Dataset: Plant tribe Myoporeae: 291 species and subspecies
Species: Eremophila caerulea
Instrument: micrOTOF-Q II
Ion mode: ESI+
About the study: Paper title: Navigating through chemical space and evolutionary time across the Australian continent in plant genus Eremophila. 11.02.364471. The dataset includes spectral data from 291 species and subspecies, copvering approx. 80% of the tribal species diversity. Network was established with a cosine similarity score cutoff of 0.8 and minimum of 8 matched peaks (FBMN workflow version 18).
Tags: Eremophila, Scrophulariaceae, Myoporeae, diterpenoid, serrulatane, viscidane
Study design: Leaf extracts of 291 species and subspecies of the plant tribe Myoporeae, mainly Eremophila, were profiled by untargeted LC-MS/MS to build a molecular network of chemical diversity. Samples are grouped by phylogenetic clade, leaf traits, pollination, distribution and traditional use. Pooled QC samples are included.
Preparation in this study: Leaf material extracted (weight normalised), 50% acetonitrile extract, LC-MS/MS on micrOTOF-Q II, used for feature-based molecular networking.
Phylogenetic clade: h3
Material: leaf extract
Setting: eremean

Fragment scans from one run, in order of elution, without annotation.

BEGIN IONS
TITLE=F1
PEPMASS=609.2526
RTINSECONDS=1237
123.1460 65
139.1440 64
326.9616 67
460.2392 64
517.3038 69
531.2327 95
533.2589 58
550.2668 81
559.2432 88
560.2192 97
591.2584 999
591.4547 59
592.2753 332
END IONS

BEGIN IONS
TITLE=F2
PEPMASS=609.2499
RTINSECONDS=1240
531.2330 96
559.2307 92
559.2990 51
560.2321 66
591.2615 999
592.2653 431
593.2646 86
END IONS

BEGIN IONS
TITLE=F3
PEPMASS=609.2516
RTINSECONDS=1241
531.2363 112
559.2388 85
591.2601 999
592.2669 351
593.2770 75
END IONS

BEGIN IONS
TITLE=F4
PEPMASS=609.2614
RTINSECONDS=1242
495.2799 55
515.2198 52
531.2502 108
547.8280 45
549.2460 49
550.2532 73
559.2377 104
577.2328 85
591.2573 999
592.2646 398
593.2518 81
END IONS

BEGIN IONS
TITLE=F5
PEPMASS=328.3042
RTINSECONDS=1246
62.0599 999
71.0839 434
81.0705 129
83.0846 107
85.0648 51
85.1015 385
95.0847 273
97.1015 120
99.1132 53
109.1061 96
111.1159 54
113.1272 107
123.1163 72
137.1285 53
310.3058 281
311.3029 176
312.2967 58
END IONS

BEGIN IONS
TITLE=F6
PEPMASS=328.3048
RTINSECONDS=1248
62.0602 999
69.0696 100
71.0863 287
81.0746 55
83.0856 131
85.1015 178
95.0868 154
95.1191 63
99.0403 53
109.0995 118
123.1201 85
137.1325 53
159.1257 56
310.3100 105
311.2948 162
312.3022 90
END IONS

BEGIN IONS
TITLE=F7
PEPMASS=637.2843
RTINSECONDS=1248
337.0368 67
393.0693 51
525.1862 85
581.2396 999
582.2415 233
END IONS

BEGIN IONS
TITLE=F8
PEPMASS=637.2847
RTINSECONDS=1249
393.0832 128
525.2063 61
581.2421 999
582.2421 314
583.2449 55
END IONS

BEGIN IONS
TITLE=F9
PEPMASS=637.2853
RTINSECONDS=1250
393.0883 66
525.1746 106
581.2428 999
582.2427 259
583.2347 53
END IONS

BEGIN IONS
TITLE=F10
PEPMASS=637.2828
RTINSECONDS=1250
393.0899 60
525.1755 131
581.2429 999
582.2444 291
583.2467 58
END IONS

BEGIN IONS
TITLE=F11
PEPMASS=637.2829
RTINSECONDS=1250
393.0842 95
525.1726 135
581.2416 999
582.2438 403
583.2297 65
583.3048 61
END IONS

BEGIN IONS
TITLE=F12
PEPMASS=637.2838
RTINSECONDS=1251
393.0881 50
525.1683 76
525.2549 47
526.1981 68
581.2447 999
582.2399 421
583.2419 86
END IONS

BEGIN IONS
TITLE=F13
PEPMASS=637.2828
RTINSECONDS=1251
211.1506 43
337.0214 51
393.0855 80
394.0809 45
525.1797 98
526.2242 55
540.5508 44
569.2168 49
581.2420 999
581.5681 41
582.2461 403
583.2493 132
END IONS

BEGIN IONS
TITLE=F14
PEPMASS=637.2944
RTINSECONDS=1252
525.1857 66
581.2436 847
582.2443 359
583.2601 55
637.3036 999
END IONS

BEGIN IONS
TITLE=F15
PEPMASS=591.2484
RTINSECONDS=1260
117.0738 55
407.1853 53
589.2522 118
591.2547 999
END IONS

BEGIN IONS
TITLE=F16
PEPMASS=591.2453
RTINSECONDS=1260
259.2338 999
END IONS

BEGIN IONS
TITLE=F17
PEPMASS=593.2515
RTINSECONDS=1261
591.2621 999
591.4471 192
END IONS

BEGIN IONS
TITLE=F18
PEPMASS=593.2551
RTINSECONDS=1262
133.0944 162
210.9674 121
385.2856 128
464.6923 121
533.2512 257
591.2621 999
END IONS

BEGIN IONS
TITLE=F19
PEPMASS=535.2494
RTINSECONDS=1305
434.3139 999
END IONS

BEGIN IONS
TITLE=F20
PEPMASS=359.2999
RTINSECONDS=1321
57.0682 123
67.0532 355
69.0687 206
71.0852 999
81.0701 301
83.0857 454
85.1005 799
95.0854 829
97.1022 412
99.1176 190
109.1014 467
111.1184 155
113.1310 136
123.1172 152
137.1376 91
267.2731 236
285.2768 109
341.2987 170
END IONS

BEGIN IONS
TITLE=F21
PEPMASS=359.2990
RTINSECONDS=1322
67.0543 202
69.0695 242
71.0866 892
81.0697 449
83.0844 380
85.1002 999
95.0856 986
97.1003 472
99.1159 221
109.1006 413
111.1182 165
113.1344 127
123.1179 295
137.1320 89
267.2727 264
285.2804 122
341.2964 123
342.3105 114
END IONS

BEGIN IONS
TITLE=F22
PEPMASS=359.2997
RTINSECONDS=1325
67.0580 142
69.0697 157
71.0863 988
81.0719 366
83.0861 280
85.0998 999
95.0851 934
97.1022 417
99.1164 294
109.1007 441
111.1162 191
113.1313 107
123.1166 296
137.1433 95
267.2711 286
268.2697 97
285.2766 136
341.2995 173
END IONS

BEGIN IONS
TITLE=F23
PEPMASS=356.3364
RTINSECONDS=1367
62.0595 999
63.0611 41
69.0685 41
71.0855 143
72.0874 43
81.0691 58
85.1029 226
95.0860 200
97.1014 66
109.0987 95
111.1181 45
207.2068 44
338.3479 133
339.3240 171
340.3590 48
END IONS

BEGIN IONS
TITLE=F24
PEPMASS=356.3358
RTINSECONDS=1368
62.0602 999
63.0625 50
67.0519 43
71.0853 165
81.0695 76
83.0850 93
85.1009 220
95.0861 122
97.1020 86
109.1015 84
123.1195 69
338.3411 170
339.3303 154
340.3342 72
END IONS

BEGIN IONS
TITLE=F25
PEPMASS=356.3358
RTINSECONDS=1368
62.0610 999
62.0928 53
69.0694 43
71.0852 265
81.0682 90
83.0844 88
84.0890 43
85.1008 252
95.0855 109
97.1034 56
109.1039 68
123.1160 42
141.1615 43
338.3391 167
339.3260 266
340.3424 43
END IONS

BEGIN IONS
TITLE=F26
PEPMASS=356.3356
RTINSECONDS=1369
62.0598 999
63.0614 56
67.0525 69
69.0698 51
71.0859 229
81.0692 148
83.0843 74
85.1016 132
95.0835 196
97.1026 70
99.1178 49
109.0996 149
111.1170 48
113.1345 58
338.3420 202
339.3256 196
340.3303 69
END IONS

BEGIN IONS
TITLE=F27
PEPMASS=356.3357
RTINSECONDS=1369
62.0598 999
67.0551 62
69.0698 45
71.0845 288
81.0687 112
83.0841 104
85.1000 177
95.0849 153
99.1179 57
109.1003 78
123.1181 74
338.3381 193
339.3299 260
340.3503 59
END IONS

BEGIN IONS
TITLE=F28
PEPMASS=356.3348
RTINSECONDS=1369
62.0604 999
63.0607 61
67.0539 66
69.0709 55
71.0854 204
81.0695 83
83.0868 58
85.1006 260
95.0865 129
97.0984 67
109.1028 52
123.1178 48
338.3362 109
339.3266 206
340.3359 55
END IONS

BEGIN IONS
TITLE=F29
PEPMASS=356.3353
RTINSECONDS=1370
62.0600 999
67.0532 51
71.0856 276
81.0686 134
83.0845 88
85.1016 244
95.0874 156
97.0999 113
109.1012 90
111.1154 53
113.1423 43
338.3387 211
339.3237 286
340.3269 68
END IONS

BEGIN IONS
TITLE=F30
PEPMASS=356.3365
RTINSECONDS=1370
62.0603 999
62.0851 42
63.0643 46
67.0521 48
69.0715 49
71.0854 267
81.0710 110
83.0859 108
85.1012 253
95.0862 209
97.0995 72
99.1187 40
109.1011 92
338.3393 175
339.3235 186
END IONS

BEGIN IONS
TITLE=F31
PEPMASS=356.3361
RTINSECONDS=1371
62.0601 999
67.0539 44
69.0707 61
71.0853 203
81.0702 83
83.0855 78
85.1011 257
95.0863 126
97.0992 84
109.1019 96
123.1201 58
338.3375 196
339.3239 238
340.3352 71
END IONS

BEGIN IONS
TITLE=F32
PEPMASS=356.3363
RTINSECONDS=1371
62.0603 999
67.0537 123
69.0683 71
71.0847 267
81.0679 100
83.0852 64
85.1010 212
95.0867 193
97.1039 100
99.1161 42
109.1027 82
111.1160 46
338.3387 132
339.3288 264
340.3334 89
END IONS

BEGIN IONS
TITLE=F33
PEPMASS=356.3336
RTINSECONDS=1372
62.0605 999
63.0645 81
67.0531 69
69.0706 41
71.0864 305
81.0706 133
83.0840 59
85.1007 238
95.0845 193
97.1000 64
99.1192 49
109.0989 95
111.1151 55
123.1160 75
338.3421 188
339.3280 236
340.3383 43
END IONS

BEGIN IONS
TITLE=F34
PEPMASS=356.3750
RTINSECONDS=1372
62.0601 999
63.0666 64
67.0563 79
69.0706 58
71.0849 355
81.0740 56
83.0875 97
85.1003 295
95.0857 315
97.1010 177
99.1193 95
109.1021 148
111.1141 63
123.1139 91
137.1267 85
338.3415 227
339.3291 267
356.3720 59
END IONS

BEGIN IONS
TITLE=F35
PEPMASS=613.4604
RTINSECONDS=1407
83.0858 526
95.0850 526
131.0972 311
135.1191 403
141.1259 317
261.2231 612
262.2203 279
333.2721 322
335.2551 999
336.2515 381
337.2631 532
403.3223 338
529.3954 279
543.3851 414
595.4265 376
595.4898 623
596.4676 440
596.5405 295
END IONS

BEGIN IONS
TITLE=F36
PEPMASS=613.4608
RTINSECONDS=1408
95.0850 301
133.1031 316
215.1750 316
244.2142 296
255.1966 551
259.1982 693
261.2246 510
309.2344 326
333.2532 545
334.2510 275
335.2612 999
336.2560 352
337.2719 510
356.2787 291
504.3650 280
521.4622 448
529.3970 275
595.4669 754
END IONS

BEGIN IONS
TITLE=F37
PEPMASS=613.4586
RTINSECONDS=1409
67.0609 185
81.0670 280
105.0644 188
109.1021 243
163.1504 233
173.1306 198
177.1588 212
188.9108 181
259.2087 390
261.2147 595
273.2182 345
335.2577 999
336.2599 215
337.2760 465
397.3103 212
539.4421 195
569.9536 226
595.4695 534
END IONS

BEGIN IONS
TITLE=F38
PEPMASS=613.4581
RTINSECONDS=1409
67.0536 267
81.0796 302
95.0886 284
119.0936 227
259.2079 309
261.2135 398
262.2556 235
277.2450 210
333.2507 590
335.2639 999
336.2784 291
337.2695 672
355.2969 199
368.3502 206
478.4153 203
521.4636 210
595.4740 491
596.4874 299
END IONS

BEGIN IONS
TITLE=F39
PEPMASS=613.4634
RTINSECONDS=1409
69.0684 388
81.0687 317
107.0850 224
135.1193 235
145.1212 291
149.1356 235
159.1139 279
241.1914 425
259.2042 458
261.2202 634
261.2564 268
317.2393 287
333.2338 604
335.2555 999
337.2703 354
377.3158 250
489.3726 238
595.4767 783
END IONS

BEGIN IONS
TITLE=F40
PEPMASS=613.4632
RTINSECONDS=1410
95.0872 335
101.0679 203
109.1001 450
121.1006 265
149.1311 302
233.2809 206
243.2003 262
259.2062 295
261.2232 225
262.2234 214
333.2418 380
335.2591 999
336.2613 236
337.2703 313
377.3164 203
407.3198 210
489.3523 324
595.4755 564
END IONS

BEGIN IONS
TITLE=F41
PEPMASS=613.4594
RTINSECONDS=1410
95.0887 327
97.1162 253
109.1001 222
153.0916 231
173.1288 318
259.1971 550
261.2165 711
262.2246 349
333.2561 554
334.3208 266
335.2591 999
337.2581 427
337.3119 410
351.2707 371
465.3466 222
503.3802 284
522.4376 236
595.4709 829
END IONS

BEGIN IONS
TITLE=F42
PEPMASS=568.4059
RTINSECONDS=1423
81.0709 357
93.0679 333
107.0843 300
119.0868 908
121.1024 393
133.1024 382
135.1168 398
145.1019 829
147.1158 317
159.1161 401
175.1484 291
183.1217 280
185.1291 374
209.1335 345
338.2600 999
339.2632 283
430.3210 344
476.3677 726
END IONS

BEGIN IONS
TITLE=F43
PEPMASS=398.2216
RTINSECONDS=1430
149.0112 999
END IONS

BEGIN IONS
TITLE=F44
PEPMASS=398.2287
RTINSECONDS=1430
398.2435 999
398.4756 36
END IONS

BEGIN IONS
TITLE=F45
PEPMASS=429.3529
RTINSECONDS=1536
69.0695 89
71.0851 75
149.0951 97
163.1078 65
165.0922 999
166.0926 215
177.0896 81
191.1082 129
201.1246 58
205.1201 142
219.1365 59
401.3535 55
427.2700 65
END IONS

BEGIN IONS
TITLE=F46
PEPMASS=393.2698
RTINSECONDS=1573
293.1779 50
376.2576 999
377.2613 222
377.3546 106
END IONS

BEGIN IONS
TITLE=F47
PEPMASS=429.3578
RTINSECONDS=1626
71.0881 87
95.0828 146
137.1316 61
149.0971 57
163.1132 119
164.1178 101
165.0911 999
166.0980 114
177.0935 130
191.1086 145
205.1202 252
215.1350 72
233.1613 67
233.1993 74
261.1737 65
261.2190 76
275.2090 59
303.2369 83
END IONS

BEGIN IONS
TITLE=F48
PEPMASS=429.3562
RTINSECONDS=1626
83.0999 57
85.0990 92
129.1250 65
139.0914 51
149.0989 80
163.0723 66
163.1113 202
165.0913 999
166.0924 109
175.1090 115
177.0819 98
191.1041 94
192.1221 55
205.1259 112
219.1359 88
233.1573 94
233.1944 62
END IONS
